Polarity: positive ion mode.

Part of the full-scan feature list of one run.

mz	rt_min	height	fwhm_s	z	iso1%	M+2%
720.778	2.61	9.9e3	2	-	-	-
642.766	2.61	9.8e3	2	-	-	-
694.641	2.61	9.2e3	3	1	40	-
721.063	2.61	9.2e3	2	-	-	-
782.572	2.61	8.7e3	2	-	-	-
695.505	2.61	8.4e3	2	-	-	-
831.410	2.61	8.0e3	2	-	-	-
660.634	2.61	7.7e3	3	-	-	-
443.749	2.61	7.7e3	3	-	-	-
844.417	2.61	7.6e3	2	3	82	-
671.350	2.61	7.3e3	2	-	-	-
717.646	2.61	7.3e3	2	-	-	-
720.632	2.61	7.1e3	2	-	-	-
627.270	2.61	7.1e3	2	2	57	-
718.637	2.61	7.1e3	2	-	-	-
707.656	2.61	6.7e3	2	-	-	-
771.073	2.61	6.6e3	2	-	-	-
394.854	2.61	6.4e3	4	-	-	-
717.494	2.61	6.3e3	2	-	-	-
844.238	2.61	6.2e3	2	2	100	-
707.794	2.61	6.0e3	1	-	-	-
717.928	2.61	5.7e3	2	-	-	-
717.353	2.61	5.6e3	2	-	-	-
782.913	2.61	5.5e3	2	-	-	-
676.634	2.61	5.3e3	2	-	-	-
652.805	2.61	2.8e4	2	2	65	-
608.305	2.61	2.7e4	2	-	-	-
516.287	2.61	1.8e4	2	2	54	-
573.758	2.61	1.6e4	2	2	63	-
642.339	2.61	1.5e4	2	-	-	-
562.298	2.61	1.0e4	2	-	-	-
207.149	2.61	9.8e3	2	-	-	-
443.756	2.61	8.6e3	2	-	-	-
418.522	2.61	7.8e3	2	-	-	-
448.190	2.61	7.5e3	2	3	63	-
899.070	2.61	6.5e3	2	-	-	-
749.064	2.61	6.2e3	1	3	213	-
395.826	2.61	6.0e3	2	-	-	-
587.313	2.61	5.4e3	2	-	-	-
305.158	2.61	5.1e3	2	-	-	-
605.331	2.62	3.8e4	2	2	65	-
403.891	2.62	2.8e4	2	-	-	-
745.418	2.62	2.6e4	2	-	-	-
774.395	2.62	1.7e4	2	1	31	-
399.520	2.62	1.5e4	2	-	-	-
416.540	2.62	1.2e4	2	-	-	-
397.891	2.62	1.1e4	2	-	-	-
387.703	2.62	9.4e3	2	2	43	-
399.862	2.62	8.6e3	4	-	-	-
624.306	2.62	6.1e3	2	-	-	-
609.280	2.62	1.4e4	1	-	-	-
442.930	2.62	1.0e4	2	-	-	-
763.349	2.62	1.0e4	2	-	-	-
373.219	2.62	7.4e3	3	-	-	-
409.213	2.62	7.0e3	2	-	-	-
419.168	2.62	5.5e3	2	-	-	-
383.896	2.63	2.0e4	2	3	61	-
575.339	2.63	1.5e4	2	2	51	-
481.929	2.63	9.3e3	2	-	-	-
523.275	2.63	5.5e3	2	-	-	-
500.600	2.63	3.6e4	2	3	82	-
677.791	2.63	1.5e4	2	2	57	-
677.495	2.63	1.2e4	2	-	-	-
750.396	2.63	9.6e3	2	1	37	-
863.761	2.63	9.6e3	3	-	-	-
513.250	2.63	9.1e3	3	-	-	-
790.246	2.63	8.8e3	2	3	75	-
740.079	2.63	8.7e3	3	-	-	-
790.078	2.63	6.6e3	2	3	144	-
593.062	2.63	6.5e3	2	-	-	-
740.657	2.63	6.1e3	2	-	-	-
456.846	2.63	5.9e3	2	-	-	-
343.235	2.63	5.7e3	2	-	-	-
586.328	2.63	5.4e3	2	-	-	-
593.186	2.63	5.4e3	2	-	-	-
483.937	2.64	2.8e4	2	3	88	-
363.459	2.64	2.0e4	2	-	-	-
863.421	2.64	1.3e4	3	-	-	-
736.391	2.64	1.0e4	2	2	77	-
740.507	2.64	1.0e4	3	-	-	-
758.373	2.64	6.5e3	2	-	-	-
385.193	2.64	5.7e3	2	-	-	-
518.236	2.64	5.5e3	3	-	-	-
725.400	2.64	3.7e4	2	2	73	-
363.205	2.64	2.3e4	3	2	48	-
740.369	2.64	1.3e4	3	-	-	-
863.258	2.64	8.2e3	3	3	156	-
592.939	2.64	6.2e3	2	-	-	-
232.927	2.64	5.7e3	6	-	-	-
477.252	2.64	5.6e3	2	-	-	-
190.090	2.64	5.3e3	2	-	-	-
661.265	2.65	2.3e4	2	1	30	-
699.213	2.65	2.1e4	2	1	26	-
369.083	2.65	2.1e4	2	1	12	-
683.246	2.65	1.9e4	2	1	29	-
572.218	2.65	1.5e4	2	-	-	-
342.122	2.65	1.2e4	2	2	46	-
494.771	2.65	9.8e3	3	-	-	-
588.331	2.65	7.7e3	1	-	-	-
446.263	2.65	6.1e3	2	-	-	-
